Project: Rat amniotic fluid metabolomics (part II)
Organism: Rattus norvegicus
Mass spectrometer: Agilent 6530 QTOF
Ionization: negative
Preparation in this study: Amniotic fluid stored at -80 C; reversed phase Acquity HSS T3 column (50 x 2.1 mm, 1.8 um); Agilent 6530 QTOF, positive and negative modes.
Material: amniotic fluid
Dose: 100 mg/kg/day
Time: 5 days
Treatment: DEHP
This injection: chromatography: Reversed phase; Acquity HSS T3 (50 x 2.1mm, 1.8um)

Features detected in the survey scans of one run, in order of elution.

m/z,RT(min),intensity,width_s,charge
406.023,3.11,1.4e3,19,-
340.035,3.13,9.9e2,16,-
484.036,3.13,9.5e2,23,-
370.044,3.14,1.4e3,11,-
422.065,3.15,1.6e3,18,-
346.042,3.15,1.2e3,13,-
308.085,3.16,1.1e3,12,-
527.182,3.16,4.4e3,7,-
527.111,3.16,2.2e3,4,-
207.049,3.16,9.6e2,5,-
318.035,3.17,1.4e3,8,-
344.047,3.18,2.8e3,22,-
219.238,3.19,2.0e3,4,-
355.082,3.19,1.0e3,23,-
595.159,3.20,1.6e3,11,-
286.242,3.24,1.2e3,22,-
307.999,3.24,1.0e3,17,-
518.157,3.25,1.3e3,14,-
511.139,3.26,2.4e3,14,-
346.103,3.26,1.2e3,4,-
343.976,3.26,4.0e3,13,-
579.138,3.26,2.5e3,14,1
330.106,3.26,1.5e3,3,-
288.092,3.26,1.2e3,20,-
678.291,3.26,1.0e3,4,-
96.961,3.27,4.5e3,15,-
490.124,3.27,3.3e3,4,-
345.974,3.27,2.5e3,14,-
519.152,3.27,2.4e3,13,-
758.246,3.27,2.2e3,7,1
491.132,3.27,2.1e3,4,1
344.970,3.27,2.0e3,4,-
762.258,3.27,1.9e3,6,1
306.991,3.27,1.9e3,4,-
752.230,3.27,1.8e3,7,1
318.037,3.27,1.7e3,5,-
526.105,3.27,1.4e3,5,-
308.091,3.27,1.4e3,7,-
768.268,3.27,1.2e3,12,-
573.129,3.27,1.1e3,13,-
88.989,3.27,1.1e3,5,-
475.168,3.27,1.0e3,9,-
513.133,3.27,9.7e2,13,1
382.100,3.28,4.3e3,7,1
527.111,3.28,4.1e3,5,1
342.969,3.28,3.1e3,4,-
710.244,3.28,2.8e3,5,1
941.380,3.28,2.5e3,4,1
589.154,3.28,2.4e3,14,1
481.178,3.28,2.1e3,5,-
380.943,3.28,1.5e3,4,-
378.946,3.28,1.5e3,3,-
993.321,3.28,1.2e3,5,1
716.252,3.28,1.0e3,5,-
601.123,3.28,9.3e2,15,-
146.082,3.29,3.4e3,9,-
302.057,3.29,2.7e3,20,-
332.096,3.29,1.9e3,15,-
349.064,3.29,1.3e3,16,-
453.096,3.30,1.0e3,4,-
330.116,3.32,3.7e3,4,-
358.150,3.32,2.9e3,5,-
358.147,3.33,2.6e3,6,-
218.978,3.34,9.7e2,10,-
149.027,3.35,1.7e3,4,-
304.914,3.36,1.1e3,11,-
197.023,3.36,1.1e3,6,-
229.069,3.36,9.4e2,6,-
157.012,3.36,2.3e3,12,-
185.044,3.37,3.3e3,5,-
207.051,3.37,1.1e3,12,-
102.957,3.38,1.8e3,12,-
217.026,3.38,1.4e3,10,-
180.973,3.39,2.5e3,14,-
242.943,3.40,4.4e3,12,-
232.917,3.41,1.3e3,12,-
166.924,3.41,1.2e3,12,-
179.055,3.41,9.5e2,14,-
310.932,3.44,1.7e3,7,-
248.962,3.44,1.5e3,12,-
164.932,3.45,3.5e3,12,-
146.982,3.45,1.6e3,13,-
247.014,3.48,9.7e2,4,-
175.008,3.49,4.5e3,10,-
185.043,3.49,4.4e3,11,-
177.012,3.49,1.3e3,11,-
257.099,3.50,3.9e3,2,-
229.069,3.50,3.1e3,3,-
225.060,3.50,9.7e2,11,-
270.096,3.50,9.7e2,7,-
343.126,3.51,1.3e3,3,-
339.057,3.51,3.6e3,11,1
403.024,3.51,1.2e3,6,-
331.022,3.52,1.2e3,5,-
254.079,3.53,4.4e3,7,1
253.119,3.53,1.7e3,3,-
265.033,3.53,1.6e3,3,-
549.094,3.54,1.0e3,4,-
349.014,3.54,9.7e2,9,-
274.068,3.55,2.0e3,8,-
